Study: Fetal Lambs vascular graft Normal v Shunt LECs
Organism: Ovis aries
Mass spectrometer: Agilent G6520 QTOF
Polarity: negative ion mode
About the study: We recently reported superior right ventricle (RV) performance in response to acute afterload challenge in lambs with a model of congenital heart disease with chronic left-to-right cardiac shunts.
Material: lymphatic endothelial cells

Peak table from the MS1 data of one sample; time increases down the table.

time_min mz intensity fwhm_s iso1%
16.04 734.108 9.4e2 11 -
16.05 305.027 2.3e3 7 -
16.05 223.044 2.0e3 7 -
16.05 232.984 1.5e3 6 -
16.07 448.994 2.2e3 8 -
16.07 664.114 1.8e3 9 34
16.07 163.022 1.4e3 16 -
16.07 711.027 9.1e2 6 -
16.07 396.840 9.0e2 48 -
16.09 678.093 2.3e3 12 29
16.09 390.989 1.5e3 7 -
16.09 313.011 1.4e3 10 -
16.10 429.017 2.1e3 9 -
16.10 822.101 1.4e3 19 -
16.10 828.110 1.1e3 15 -
16.10 617.001 9.4e2 9 -
16.10 431.241 8.8e2 16 -
16.12 653.025 2.0e3 8 -
16.12 141.016 1.7e3 136 -
16.12 498.944 1.1e3 10 -
16.12 214.966 9.2e2 12 -
16.12 1058.130 8.9e2 9 -
16.14 482.977 1.9e3 10 -
16.14 346.055 1.4e3 12 -
16.14 500.950 1.3e3 7 -
16.14 807.990 1.2e3 72 -
16.14 442.981 1.1e3 9 -
16.15 253.014 1.5e3 11 -
16.15 1000.127 1.4e3 11 39
16.17 537.015 1.7e3 9 -
16.17 1000.119 1.6e3 14 35
16.17 384.975 1.4e3 7 -
16.17 822.108 1.4e3 8 -
16.17 436.862 1.0e3 21 -
16.17 311.167 8.9e2 16 -
16.19 212.963 1.5e3 19 -
16.19 438.856 1.1e3 39 -
16.19 422.842 1.1e3 55 -
16.20 366.967 2.0e3 5 -
16.20 625.032 1.4e3 8 -
